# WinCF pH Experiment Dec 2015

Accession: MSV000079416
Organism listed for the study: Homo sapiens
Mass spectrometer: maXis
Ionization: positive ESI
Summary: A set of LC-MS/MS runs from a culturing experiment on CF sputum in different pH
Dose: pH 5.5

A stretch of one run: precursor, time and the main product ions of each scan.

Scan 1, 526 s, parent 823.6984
121.011 Th / 54
161.085 Th / 50
184.072 Th / 999
184.103 Th / 67
185.075 Th / 180
186.082 Th / 74
212.147 Th / 61
264.272 Th / 74
266.275 Th / 53
306.257 Th / 57
389.288 Th / 51
423.343 Th / 702
424.343 Th / 228
425.341 Th / 65
477.438 Th / 54
511.570 Th / 51
521.424 Th / 55
523.337 Th / 58
642.561 Th / 73
646.632 Th / 67
675.537 Th / 52
767.560 Th / 63

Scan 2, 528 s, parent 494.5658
121.103 Th / 59
123.095 Th / 41
138.908 Th / 57
149.131 Th / 54
155.012 Th / 38
173.130 Th / 39
202.097 Th / 44
203.104 Th / 67
211.079 Th / 44
228.214 Th / 44
231.149 Th / 49
270.316 Th / 43
286.297 Th / 47
295.184 Th / 39
374.372 Th / 39
397.263 Th / 39
435.307 Th / 40
447.225 Th / 41
447.284 Th / 52
492.294 Th / 40
492.450 Th / 40
494.567 Th / 999

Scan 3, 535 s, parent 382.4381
105.076 Th / 141
107.088 Th / 134
109.098 Th / 145
119.083 Th / 128
121.098 Th / 357
131.083 Th / 260
135.147 Th / 198
147.118 Th / 136
157.078 Th / 132
159.114 Th / 220
161.131 Th / 238
184.073 Th / 185
191.178 Th / 158
199.143 Th / 134
201.156 Th / 207
214.257 Th / 134
227.180 Th / 141
241.190 Th / 213
297.264 Th / 130
299.255 Th / 136
338.396 Th / 145
382.439 Th / 999

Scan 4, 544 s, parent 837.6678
113.095 Th / 47
151.184 Th / 37
171.111 Th / 39
184.071 Th / 999
185.076 Th / 116
186.074 Th / 69
245.232 Th / 43
313.267 Th / 54
343.177 Th / 47
429.329 Th / 38
459.379 Th / 43
493.361 Th / 39
511.532 Th / 49
575.505 Th / 82
579.517 Th / 49
672.427 Th / 37
778.600 Th / 47
782.624 Th / 39
833.710 Th / 46
835.594 Th / 83
835.687 Th / 38
837.662 Th / 40

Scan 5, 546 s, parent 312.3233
88.079 Th / 107
99.101 Th / 109
116.110 Th / 101
128.107 Th / 93
130.123 Th / 215
133.084 Th / 89
147.101 Th / 138
147.808 Th / 151
148.094 Th / 93
149.075 Th / 122
153.053 Th / 91
170.145 Th / 116
176.056 Th / 101
226.093 Th / 91
226.242 Th / 116
253.134 Th / 112
267.209 Th / 91
268.273 Th / 118
270.279 Th / 97
271.176 Th / 111
310.304 Th / 217
312.322 Th / 999

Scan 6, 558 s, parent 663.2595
188.098 Th / 132
249.142 Th / 137
291.207 Th / 128
323.311 Th / 167
335.171 Th / 186
354.217 Th / 139
364.805 Th / 137
365.192 Th / 149
450.910 Th / 167
453.121 Th / 137
509.237 Th / 149
523.526 Th / 146
565.252 Th / 281
615.546 Th / 167
615.620 Th / 139
621.313 Th / 999
622.310 Th / 279
623.326 Th / 135
643.302 Th / 146
660.249 Th / 156
660.276 Th / 272
661.279 Th / 149

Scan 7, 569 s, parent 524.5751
95.089 Th / 146
138.134 Th / 137
163.140 Th / 155
184.078 Th / 142
237.146 Th / 140
242.284 Th / 209
256.301 Th / 191
268.295 Th / 158
269.308 Th / 209
272.291 Th / 248
273.262 Th / 144
283.273 Th / 151
286.327 Th / 142
353.182 Th / 146
382.325 Th / 144
407.246 Th / 175
437.333 Th / 175
462.384 Th / 175
481.300 Th / 230
522.352 Th / 227
522.593 Th / 605
524.573 Th / 999

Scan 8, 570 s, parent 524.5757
123.086 Th / 77
123.119 Th / 87
177.131 Th / 75
177.161 Th / 69
209.129 Th / 68
239.197 Th / 74
270.320 Th / 125
271.285 Th / 66
272.290 Th / 132
282.313 Th / 103
283.265 Th / 70
284.301 Th / 75
286.316 Th / 105
311.325 Th / 72
391.311 Th / 83
404.228 Th / 66
432.273 Th / 67
462.177 Th / 70
521.599 Th / 68
522.329 Th / 117
522.604 Th / 289
524.577 Th / 999

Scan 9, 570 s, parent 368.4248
109.100 Th / 85
116.066 Th / 73
123.119 Th / 68
129.052 Th / 83
132.098 Th / 78
147.113 Th / 68
149.124 Th / 71
158.186 Th / 196
159.193 Th / 72
184.072 Th / 64
186.224 Th / 137
198.104 Th / 69
201.188 Th / 69
214.245 Th / 68
230.135 Th / 67
246.106 Th / 63
311.315 Th / 73
314.286 Th / 86
324.327 Th / 268
350.234 Th / 65
350.275 Th / 64
368.425 Th / 999

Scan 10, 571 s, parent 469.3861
95.086 Th / 145
103.056 Th / 73
109.099 Th / 94
111.118 Th / 67
116.055 Th / 72
120.079 Th / 115
123.117 Th / 75
134.075 Th / 71
166.082 Th / 100
185.036 Th / 70
221.221 Th / 80
226.261 Th / 71
237.145 Th / 78
259.286 Th / 74
285.305 Th / 66
312.270 Th / 74
317.324 Th / 73
323.358 Th / 72
327.234 Th / 67
407.417 Th / 66
436.507 Th / 68
469.387 Th / 999

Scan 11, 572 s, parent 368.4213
96.085 Th / 109
109.102 Th / 113
111.045 Th / 106
111.104 Th / 102
116.102 Th / 122
123.113 Th / 113
127.041 Th / 132
131.065 Th / 104
148.082 Th / 104
158.187 Th / 122
163.115 Th / 109
169.089 Th / 120
191.091 Th / 115
214.251 Th / 183
219.103 Th / 111
241.194 Th / 127
268.267 Th / 158
282.191 Th / 127
293.274 Th / 138
314.191 Th / 109
324.320 Th / 192
368.423 Th / 999

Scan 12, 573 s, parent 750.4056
125.023 Th / 42
133.090 Th / 56
184.070 Th / 999
184.112 Th / 43
185.072 Th / 257
204.090 Th / 47
264.283 Th / 49
265.266 Th / 45
266.248 Th / 45
340.296 Th / 51
350.251 Th / 47
385.278 Th / 49
414.265 Th / 60
605.557 Th / 123
606.544 Th / 146
607.567 Th / 64
667.493 Th / 43
709.376 Th / 256
710.385 Th / 247
711.376 Th / 271
712.367 Th / 120
748.613 Th / 113

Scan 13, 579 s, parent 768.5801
123.109 Th / 54
146.982 Th / 134
158.096 Th / 54
164.010 Th / 168
183.129 Th / 52
184.070 Th / 999
184.101 Th / 63
185.076 Th / 60
203.189 Th / 53
265.257 Th / 62
268.290 Th / 61
286.306 Th / 56
289.297 Th / 53
340.289 Th / 76
384.346 Th / 65
455.295 Th / 52
484.280 Th / 53
625.524 Th / 159
626.512 Th / 57
628.530 Th / 80
709.523 Th / 55
768.575 Th / 112

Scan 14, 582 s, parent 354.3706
96.086 Th / 121
98.988 Th / 107
100.074 Th / 158
104.110 Th / 116
108.968 Th / 107
109.101 Th / 173
123.079 Th / 107
124.997 Th / 357
125.028 Th / 118
173.174 Th / 116
184.071 Th / 644
185.077 Th / 161
236.236 Th / 173
242.089 Th / 175
264.265 Th / 599
265.266 Th / 159
284.288 Th / 492
285.294 Th / 178
299.323 Th / 137
311.321 Th / 109
325.352 Th / 114
354.367 Th / 999

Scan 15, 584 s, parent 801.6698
124.997 Th / 46
132.104 Th / 25
184.072 Th / 999
185.076 Th / 52
186.072 Th / 35
219.170 Th / 376
220.174 Th / 93
252.271 Th / 29
264.270 Th / 101
265.265 Th / 22
311.212 Th / 29
590.596 Th / 30
591.588 Th / 39
602.580 Th / 161
603.582 Th / 55
604.598 Th / 26
620.600 Th / 59
621.585 Th / 34
661.621 Th / 26
662.616 Th / 28
783.656 Th / 26
801.666 Th / 23

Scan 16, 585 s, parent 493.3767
105.076 Th / 111
156.137 Th / 76
162.995 Th / 76
165.144 Th / 101
172.116 Th / 87
266.261 Th / 77
291.224 Th / 87
295.319 Th / 119
322.311 Th / 75
389.299 Th / 79
405.327 Th / 942
406.322 Th / 168
407.332 Th / 85
422.388 Th / 77
433.319 Th / 874
434.326 Th / 118
435.320 Th / 99
451.331 Th / 999
452.328 Th / 238
453.326 Th / 157
491.303 Th / 157
493.381 Th / 113

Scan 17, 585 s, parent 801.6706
104.106 Th / 42
124.996 Th / 67
184.071 Th / 999
185.076 Th / 71
219.171 Th / 352
220.171 Th / 54
221.090 Th / 27
252.264 Th / 33
264.270 Th / 145
265.252 Th / 39
282.282 Th / 32
590.578 Th / 63
602.584 Th / 126
603.590 Th / 62
604.596 Th / 30
620.599 Th / 63
621.587 Th / 45
661.599 Th / 56
742.569 Th / 30
782.640 Th / 34
783.624 Th / 34
783.662 Th / 52

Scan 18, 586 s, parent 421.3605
119.087 Th / 847
124.083 Th / 746
129.088 Th / 619
147.048 Th / 582
149.022 Th / 809
149.077 Th / 999
150.028 Th / 797
165.072 Th / 632
167.083 Th / 999
184.069 Th / 936
186.211 Th / 708
189.018 Th / 607
201.040 Th / 847
214.245 Th / 594
241.072 Th / 759
260.137 Th / 658
264.296 Th / 835
293.277 Th / 658
303.157 Th / 582
373.256 Th / 607
402.378 Th / 809
404.331 Th / 607

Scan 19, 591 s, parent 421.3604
109.103 Th / 129
116.837 Th / 140
124.089 Th / 165
125.094 Th / 131
149.020 Th / 276
152.156 Th / 168
171.103 Th / 140
172.202 Th / 161
186.218 Th / 119
214.238 Th / 131
221.060 Th / 131
251.077 Th / 999
252.081 Th / 131
265.269 Th / 135
292.137 Th / 133
350.196 Th / 285
350.358 Th / 122
351.203 Th / 119
377.187 Th / 122
377.229 Th / 126
383.382 Th / 129
403.268 Th / 124

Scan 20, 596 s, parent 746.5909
184.070 Th / 999
185.070 Th / 74
253.301 Th / 79
309.286 Th / 85
474.415 Th / 96
510.561 Th / 79
511.572 Th / 76
602.530 Th / 79
605.547 Th / 235
606.554 Th / 154
606.569 Th / 107
606.583 Th / 217
607.555 Th / 91
608.550 Th / 84
709.382 Th / 873
710.355 Th / 77
710.393 Th / 112
711.173 Th / 87
731.660 Th / 77
744.598 Th / 119
744.832 Th / 125
746.598 Th / 314

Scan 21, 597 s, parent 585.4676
111.085 Th / 86
173.134 Th / 87
186.083 Th / 77
194.970 Th / 110
206.897 Th / 77
243.216 Th / 80
245.263 Th / 77
250.097 Th / 85
275.138 Th / 90
280.252 Th / 82
286.316 Th / 120
287.322 Th / 92
297.249 Th / 111
343.332 Th / 89
450.433 Th / 85
519.525 Th / 82
527.339 Th / 92
541.353 Th / 116
582.594 Th / 79
583.445 Th / 99
583.615 Th / 113
585.467 Th / 999

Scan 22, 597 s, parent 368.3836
109.104 Th / 359
116.106 Th / 682
124.109 Th / 353
131.128 Th / 329
144.135 Th / 682
145.140 Th / 323
161.123 Th / 293
173.129 Th / 323
181.081 Th / 377
200.207 Th / 473
202.161 Th / 305
209.036 Th / 305
264.283 Th / 377
266.177 Th / 479
276.131 Th / 329
283.323 Th / 449
284.284 Th / 556
324.189 Th / 383
324.322 Th / 999
325.321 Th / 652
327.251 Th / 347
368.386 Th / 706

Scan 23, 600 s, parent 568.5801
111.116 Th / 126
123.117 Th / 240
125.130 Th / 137
130.099 Th / 126
137.104 Th / 111
149.138 Th / 135
203.140 Th / 112
224.237 Th / 114
253.061 Th / 132
258.274 Th / 120
274.950 Th / 114
311.280 Th / 116
322.264 Th / 124
350.318 Th / 130
377.219 Th / 112
468.517 Th / 116
513.241 Th / 114
515.441 Th / 126
532.566 Th / 116
566.384 Th / 156
566.482 Th / 122
568.578 Th / 999

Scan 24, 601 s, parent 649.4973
149.017 Th / 57
163.150 Th / 67
184.074 Th / 68
201.105 Th / 58
258.266 Th / 91
264.265 Th / 144
283.281 Th / 61
294.285 Th / 57
335.212 Th / 160
362.338 Th / 66
363.169 Th / 58
527.409 Th / 101
587.429 Th / 260
588.438 Th / 90
589.474 Th / 196
590.482 Th / 98
646.481 Th / 60
646.516 Th / 87
646.651 Th / 58
647.466 Th / 560
647.555 Th / 174
649.506 Th / 999

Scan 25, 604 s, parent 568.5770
111.118 Th / 101
123.113 Th / 87
132.101 Th / 170
168.107 Th / 112
195.126 Th / 95
221.219 Th / 93
240.270 Th / 91
282.314 Th / 148
283.319 Th / 101
286.291 Th / 99
301.127 Th / 107
313.263 Th / 88
347.184 Th / 96
369.306 Th / 90
410.364 Th / 102
423.344 Th / 91
432.188 Th / 87
509.483 Th / 95
520.584 Th / 139
521.585 Th / 113
566.625 Th / 106
568.578 Th / 999

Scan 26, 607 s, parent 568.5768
102.128 Th / 109
125.130 Th / 116
137.128 Th / 109
143.109 Th / 109
149.026 Th / 161
260.256 Th / 125
268.290 Th / 121
282.313 Th / 328
286.301 Th / 237
293.168 Th / 105
311.303 Th / 120
313.281 Th / 114
333.125 Th / 136
385.835 Th / 107
510.566 Th / 120
520.577 Th / 145
548.367 Th / 120
554.642 Th / 107
566.517 Th / 116
566.598 Th / 118
566.647 Th / 152
568.582 Th / 999

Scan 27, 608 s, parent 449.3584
97.102 Th / 421
110.079 Th / 390
123.116 Th / 382
124.084 Th / 585
151.096 Th / 437
178.087 Th / 398
203.177 Th / 453
213.166 Th / 546
216.184 Th / 414
280.159 Th / 382
305.285 Th / 367
320.347 Th / 414
323.217 Th / 460
325.168 Th / 359
362.331 Th / 414
382.849 Th / 453
387.367 Th / 460
402.342 Th / 476
403.195 Th / 382
447.299 Th / 429
447.347 Th / 999
447.388 Th / 702

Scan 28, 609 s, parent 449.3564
123.118 Th / 433
125.091 Th / 388
135.121 Th / 331
149.026 Th / 401
170.048 Th / 407
174.090 Th / 363
176.989 Th / 369
224.099 Th / 401
231.099 Th / 407
241.204 Th / 395
353.351 Th / 369
368.186 Th / 395
385.247 Th / 337
389.210 Th / 452
393.181 Th / 382
403.297 Th / 325
403.345 Th / 375
413.198 Th / 325
415.327 Th / 337
446.402 Th / 350
447.343 Th / 999
447.391 Th / 350

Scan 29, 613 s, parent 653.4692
109.102 Th / 145
116.080 Th / 157
124.078 Th / 169
125.130 Th / 192
132.101 Th / 162
134.088 Th / 157
176.109 Th / 164
178.098 Th / 150
226.949 Th / 155
253.286 Th / 197
263.260 Th / 155
264.264 Th / 264
265.270 Th / 167
286.306 Th / 433
337.278 Th / 244
373.236 Th / 311
394.379 Th / 169
433.421 Th / 152
538.574 Th / 150
581.204 Th / 162
650.489 Th / 167
653.466 Th / 999

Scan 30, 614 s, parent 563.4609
125.137 Th / 97
183.056 Th / 97
189.172 Th / 102
274.163 Th / 91
282.317 Th / 166
284.289 Th / 116
286.304 Th / 113
345.351 Th / 90
441.366 Th / 87
443.381 Th / 137
461.347 Th / 88
501.402 Th / 700
502.384 Th / 158
502.399 Th / 214
502.436 Th / 311
503.445 Th / 390
503.505 Th / 120
504.452 Th / 211
505.414 Th / 113
505.430 Th / 93
561.415 Th / 501
563.466 Th / 999

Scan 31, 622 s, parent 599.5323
102.066 Th / 113
105.096 Th / 113
111.089 Th / 133
125.083 Th / 139
140.124 Th / 113
166.111 Th / 111
171.096 Th / 136
177.155 Th / 111
193.193 Th / 139
226.946 Th / 129
250.312 Th / 125
283.334 Th / 125
295.143 Th / 121
301.131 Th / 146
310.312 Th / 121
311.204 Th / 140
311.292 Th / 999
312.295 Th / 336
313.296 Th / 109
339.327 Th / 144
352.368 Th / 111
551.450 Th / 113

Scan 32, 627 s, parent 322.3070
130.026 Th / 101
135.114 Th / 80
136.080 Th / 94
145.075 Th / 112
145.092 Th / 122
147.088 Th / 99
147.110 Th / 114
152.112 Th / 103
162.100 Th / 89
164.121 Th / 89
179.110 Th / 98
191.139 Th / 99
218.117 Th / 82
221.113 Th / 98
235.103 Th / 87
239.107 Th / 96
240.100 Th / 92
243.135 Th / 90
249.192 Th / 131
282.162 Th / 96
303.228 Th / 133
322.308 Th / 999

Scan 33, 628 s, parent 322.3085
97.050 Th / 118
107.082 Th / 90
110.068 Th / 131
111.081 Th / 88
113.859 Th / 95
121.100 Th / 124
127.047 Th / 97
181.138 Th / 100
188.096 Th / 104
194.119 Th / 93
198.126 Th / 102
208.083 Th / 88
223.122 Th / 120
235.125 Th / 93
238.119 Th / 100
238.223 Th / 86
248.093 Th / 79
255.134 Th / 97
265.124 Th / 109
278.131 Th / 90
304.134 Th / 77
322.309 Th / 999

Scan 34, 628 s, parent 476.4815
114.099 Th / 130
123.035 Th / 119
124.096 Th / 137
132.095 Th / 121
137.081 Th / 117
161.097 Th / 139
170.955 Th / 128
192.111 Th / 132
209.068 Th / 137
233.233 Th / 162
250.217 Th / 148
252.271 Th / 139
256.256 Th / 126
291.218 Th / 135
307.043 Th / 135
379.222 Th / 121
384.256 Th / 150
388.260 Th / 121
474.319 Th / 130
474.371 Th / 193
474.436 Th / 135
476.475 Th / 999

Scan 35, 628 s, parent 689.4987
153.134 Th / 118
166.085 Th / 107
223.158 Th / 107
246.845 Th / 101
267.141 Th / 107
303.237 Th / 110
367.141 Th / 101
373.345 Th / 107
522.635 Th / 101
549.493 Th / 110
552.519 Th / 101
564.486 Th / 118
609.515 Th / 110
627.550 Th / 118
646.289 Th / 112
668.737 Th / 122
670.244 Th / 99
673.315 Th / 107
686.453 Th / 110
686.643 Th / 114
687.540 Th / 350
689.497 Th / 999

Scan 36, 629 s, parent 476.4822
137.056 Th / 83
168.086 Th / 87
171.020 Th / 91
180.187 Th / 83
182.110 Th / 112
193.143 Th / 88
195.101 Th / 87
211.134 Th / 79
249.187 Th / 74
251.124 Th / 97
256.263 Th / 90
264.261 Th / 98
283.263 Th / 77
296.281 Th / 77
327.252 Th / 87
347.171 Th / 87
363.179 Th / 100
417.366 Th / 128
462.509 Th / 91
474.176 Th / 76
474.256 Th / 77
476.484 Th / 999

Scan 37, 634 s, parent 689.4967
118.088 Th / 165
121.098 Th / 146
124.090 Th / 220
127.115 Th / 167
133.064 Th / 162
149.131 Th / 175
233.230 Th / 157
241.182 Th / 152
283.264 Th / 175
311.294 Th / 141
335.256 Th / 173
341.270 Th / 141
347.131 Th / 141
365.122 Th / 146
536.544 Th / 146
541.386 Th / 141
569.449 Th / 233
629.494 Th / 426
630.474 Th / 188
686.535 Th / 175
687.545 Th / 149
689.499 Th / 999

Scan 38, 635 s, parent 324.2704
51.003 Th / 80
96.048 Th / 90
99.015 Th / 73
100.024 Th / 71
111.081 Th / 58
114.038 Th / 99
123.117 Th / 62
126.039 Th / 50
137.131 Th / 60
151.115 Th / 87
154.066 Th / 65
171.086 Th / 64
181.125 Th / 54
184.115 Th / 74
184.977 Th / 52
196.111 Th / 63
203.975 Th / 63
224.140 Th / 53
235.135 Th / 77
279.134 Th / 51
296.241 Th / 58
324.272 Th / 999

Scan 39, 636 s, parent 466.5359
93.073 Th / 70
121.107 Th / 87
132.096 Th / 73
140.153 Th / 72
184.196 Th / 72
185.128 Th / 72
223.091 Th / 77
225.852 Th / 72
228.284 Th / 66
239.084 Th / 65
251.077 Th / 123
257.292 Th / 82
259.238 Th / 68
287.172 Th / 73
298.342 Th / 72
305.134 Th / 70
314.195 Th / 73
351.209 Th / 103
405.300 Th / 72
464.430 Th / 158
464.522 Th / 335
466.536 Th / 999

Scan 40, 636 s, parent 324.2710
96.087 Th / 63
100.016 Th / 50
112.023 Th / 58
113.030 Th / 68
125.126 Th / 83
127.073 Th / 63
128.058 Th / 98
134.096 Th / 71
139.079 Th / 71
147.090 Th / 69
181.042 Th / 70
182.111 Th / 85
189.052 Th / 59
196.117 Th / 79
205.198 Th / 65
225.234 Th / 54
252.181 Th / 53
284.115 Th / 65
307.124 Th / 72
322.162 Th / 67
322.241 Th / 55
324.270 Th / 999

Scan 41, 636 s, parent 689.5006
115.076 Th / 176
125.074 Th / 159
127.149 Th / 205
140.148 Th / 196
169.097 Th / 167
249.137 Th / 188
252.074 Th / 217
259.257 Th / 191
271.197 Th / 159
286.300 Th / 173
321.228 Th / 176
357.249 Th / 173
495.485 Th / 196
509.473 Th / 196
522.605 Th / 173
569.460 Th / 205
627.518 Th / 162
629.478 Th / 358
631.583 Th / 162
655.415 Th / 176
687.565 Th / 243
689.496 Th / 999

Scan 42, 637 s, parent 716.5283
95.086 Th / 147
109.107 Th / 161
164.007 Th / 172
171.125 Th / 178
177.116 Th / 169
184.070 Th / 169
232.900 Th / 152
239.236 Th / 224
245.231 Th / 174
264.275 Th / 134
307.267 Th / 132
337.271 Th / 156
341.179 Th / 152
425.341 Th / 141
510.562 Th / 161
518.487 Th / 194
575.504 Th / 999
576.507 Th / 728
577.509 Th / 196
578.524 Th / 139
657.511 Th / 150
707.853 Th / 132

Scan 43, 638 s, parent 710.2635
127.100 Th / 116
132.103 Th / 112
144.115 Th / 146
147.119 Th / 119
155.032 Th / 112
171.107 Th / 121
177.113 Th / 112
189.175 Th / 129
242.245 Th / 114
286.309 Th / 178
333.058 Th / 112
335.202 Th / 133
435.106 Th / 159
454.398 Th / 119
511.549 Th / 138
667.243 Th / 999
668.255 Th / 489
669.241 Th / 322
670.229 Th / 300
685.246 Th / 150
707.548 Th / 254
708.710 Th / 190

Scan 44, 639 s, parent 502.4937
109.077 Th / 231
124.088 Th / 483
133.103 Th / 248
157.130 Th / 222
165.101 Th / 264
165.165 Th / 218
195.093 Th / 290
195.143 Th / 256
235.090 Th / 222
237.111 Th / 269
247.161 Th / 273
249.105 Th / 235
271.320 Th / 264
286.316 Th / 222
304.100 Th / 252
356.328 Th / 235
366.075 Th / 256
369.354 Th / 290
443.379 Th / 231
483.455 Th / 227
486.533 Th / 357
502.488 Th / 999

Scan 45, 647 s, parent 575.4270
130.159 Th / 151
179.178 Th / 207
216.923 Th / 126
252.232 Th / 130
288.245 Th / 132
295.151 Th / 161
296.330 Th / 132
309.225 Th / 140
336.353 Th / 121
374.386 Th / 136
403.246 Th / 145
455.360 Th / 126
463.298 Th / 306
515.388 Th / 214
515.427 Th / 182
517.415 Th / 155
520.571 Th / 134
572.538 Th / 251
573.481 Th / 151
573.546 Th / 161
573.604 Th / 140
575.427 Th / 999

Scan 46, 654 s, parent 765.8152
184.071 Th / 187
185.070 Th / 75
192.009 Th / 76
197.229 Th / 75
200.230 Th / 70
259.240 Th / 129
299.064 Th / 81
313.257 Th / 74
355.042 Th / 83
357.065 Th / 239
373.096 Th / 76
374.093 Th / 74
374.120 Th / 87
452.488 Th / 86
466.543 Th / 151
480.512 Th / 999
481.513 Th / 472
482.530 Th / 172
522.585 Th / 91
625.524 Th / 149
707.518 Th / 77
762.975 Th / 72

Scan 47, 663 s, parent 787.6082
107.106 Th / 54
109.078 Th / 49
124.996 Th / 36
125.129 Th / 38
132.106 Th / 43
162.051 Th / 37
184.070 Th / 999
185.074 Th / 137
193.198 Th / 34
226.950 Th / 37
265.139 Th / 55
279.098 Th / 35
329.306 Th / 39
449.339 Th / 34
466.526 Th / 71
473.360 Th / 35
510.574 Th / 71
522.594 Th / 54
602.519 Th / 36
647.614 Th / 40
729.556 Th / 34
787.601 Th / 156

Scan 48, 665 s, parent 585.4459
111.114 Th / 121
123.115 Th / 64
124.093 Th / 74
125.131 Th / 64
132.098 Th / 97
137.083 Th / 71
137.106 Th / 73
158.961 Th / 66
202.126 Th / 69
207.217 Th / 67
210.115 Th / 58
240.088 Th / 62
268.302 Th / 64
272.282 Th / 64
277.281 Th / 70
296.314 Th / 60
306.277 Th / 84
321.279 Th / 96
583.470 Th / 80
583.506 Th / 82
583.592 Th / 89
585.446 Th / 999

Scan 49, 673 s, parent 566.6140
97.102 Th / 184
122.077 Th / 202
135.119 Th / 218
172.113 Th / 269
256.303 Th / 213
281.295 Th / 223
282.273 Th / 999
282.308 Th / 835
283.296 Th / 210
284.294 Th / 536
299.299 Th / 571
310.312 Th / 476
311.303 Th / 402
327.335 Th / 330
328.269 Th / 190
436.301 Th / 471
438.306 Th / 192
464.512 Th / 238
563.548 Th / 202
564.538 Th / 223
564.602 Th / 807
566.620 Th / 507

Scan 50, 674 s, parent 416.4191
121.098 Th / 127
123.119 Th / 198
133.109 Th / 198
146.097 Th / 190
149.114 Th / 170
163.147 Th / 187
168.133 Th / 125
179.139 Th / 133
184.068 Th / 133
188.150 Th / 133
191.065 Th / 116
191.172 Th / 181
204.164 Th / 221
212.230 Th / 119
255.153 Th / 130
346.189 Th / 141
349.262 Th / 175
357.192 Th / 139
382.239 Th / 141
414.324 Th / 125
414.364 Th / 144
416.418 Th / 999

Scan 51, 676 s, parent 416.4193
97.102 Th / 101
116.054 Th / 88
133.079 Th / 142
134.028 Th / 90
137.132 Th / 113
149.021 Th / 142
156.027 Th / 92
159.152 Th / 98
173.090 Th / 101
179.163 Th / 88
181.148 Th / 101
186.121 Th / 82
237.097 Th / 115
278.056 Th / 113
278.123 Th / 84
302.208 Th / 82
324.315 Th / 136
347.195 Th / 111
349.280 Th / 90
401.130 Th / 86
414.300 Th / 92
416.417 Th / 999

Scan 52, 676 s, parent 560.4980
100.073 Th / 165
124.086 Th / 157
162.992 Th / 173
187.147 Th / 173
206.117 Th / 139
243.128 Th / 165
258.209 Th / 155
261.160 Th / 206
264.270 Th / 162
280.266 Th / 183
281.264 Th / 276
282.276 Th / 214
286.304 Th / 155
307.139 Th / 170
324.250 Th / 136
390.345 Th / 170
435.226 Th / 201
557.495 Th / 618
557.551 Th / 293
558.493 Th / 281
558.576 Th / 232
560.500 Th / 999

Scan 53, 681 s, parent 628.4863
109.071 Th / 86
126.092 Th / 72
133.105 Th / 70
153.124 Th / 74
178.167 Th / 82
218.167 Th / 68
286.309 Th / 74
297.318 Th / 80
326.231 Th / 65
510.560 Th / 75
511.575 Th / 89
518.548 Th / 75
521.579 Th / 76
542.902 Th / 75
560.500 Th / 999
560.572 Th / 162
560.618 Th / 70
561.502 Th / 604
562.504 Th / 66
571.466 Th / 122
626.485 Th / 65
626.626 Th / 71

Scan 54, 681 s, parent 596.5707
97.099 Th / 643
120.984 Th / 693
125.132 Th / 593
133.083 Th / 593
135.112 Th / 633
200.069 Th / 653
242.210 Th / 663
264.259 Th / 999
264.303 Th / 584
265.207 Th / 593
266.293 Th / 614
282.302 Th / 663
287.326 Th / 574
294.262 Th / 603
307.220 Th / 841
309.332 Th / 682
310.299 Th / 791
533.480 Th / 653
577.371 Th / 614
577.579 Th / 673
594.446 Th / 761
594.596 Th / 603

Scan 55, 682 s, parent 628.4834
110.073 Th / 62
112.120 Th / 54
161.066 Th / 66
189.055 Th / 67
265.204 Th / 56
283.161 Th / 58
296.320 Th / 57
304.257 Th / 62
313.268 Th / 102
407.396 Th / 71
410.262 Th / 55
431.464 Th / 55
447.268 Th / 54
466.512 Th / 62
510.554 Th / 117
538.411 Th / 62
560.496 Th / 999
561.352 Th / 63
561.500 Th / 374
561.603 Th / 56
562.510 Th / 152
568.541 Th / 59

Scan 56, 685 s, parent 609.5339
96.091 Th / 88
109.101 Th / 134
111.058 Th / 84
115.085 Th / 82
239.102 Th / 88
239.148 Th / 87
257.076 Th / 100
282.318 Th / 109
283.268 Th / 109
283.319 Th / 91
300.067 Th / 87
303.013 Th / 93
310.267 Th / 87
310.318 Th / 105
326.300 Th / 85
346.328 Th / 108
355.082 Th / 110
531.170 Th / 124
547.467 Th / 184
606.490 Th / 91
607.507 Th / 205
609.529 Th / 999

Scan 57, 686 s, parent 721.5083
184.073 Th / 215
313.275 Th / 104
326.275 Th / 107
355.297 Th / 104
468.549 Th / 116
480.427 Th / 100
495.257 Th / 122
495.292 Th / 107
496.272 Th / 104
510.572 Th / 138
551.324 Th / 470
552.334 Th / 259
579.524 Th / 120
607.395 Th / 999
608.394 Th / 273
609.521 Th / 111
663.450 Th / 320
664.452 Th / 172
685.439 Th / 892
718.527 Th / 116
718.823 Th / 209
719.535 Th / 114

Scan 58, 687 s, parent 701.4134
124.090 Th / 71
132.094 Th / 75
132.114 Th / 85
163.001 Th / 158
163.087 Th / 71
164.004 Th / 87
164.101 Th / 113
166.170 Th / 73
184.072 Th / 999
185.063 Th / 73
191.060 Th / 71
194.100 Th / 76
266.249 Th / 84
319.324 Th / 72
362.032 Th / 96
372.950 Th / 71
429.100 Th / 99
561.501 Th / 116
562.497 Th / 131
574.481 Th / 77
685.565 Th / 76
701.410 Th / 567

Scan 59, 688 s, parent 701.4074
132.100 Th / 69
145.083 Th / 61
151.140 Th / 78
165.098 Th / 81
166.095 Th / 66
184.072 Th / 999
185.068 Th / 58
194.202 Th / 84
239.270 Th / 69
329.283 Th / 72
331.342 Th / 66
457.439 Th / 80
484.491 Th / 76
485.498 Th / 95
522.212 Th / 66
560.524 Th / 70
561.514 Th / 166
643.542 Th / 61
657.551 Th / 61
664.446 Th / 61
699.636 Th / 99
701.404 Th / 622

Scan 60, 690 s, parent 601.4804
124.114 Th / 10
125.088 Th / 12
132.093 Th / 12
159.118 Th / 13
165.131 Th / 13
193.008 Th / 13
235.143 Th / 12
259.282 Th / 11
261.145 Th / 11
283.930 Th / 11
312.304 Th / 20
349.188 Th / 22
359.223 Th / 12
474.904 Th / 12
543.471 Th / 11
545.443 Th / 11
560.491 Th / 22
561.424 Th / 11
561.491 Th / 11
598.608 Th / 11
599.639 Th / 12
601.480 Th / 999
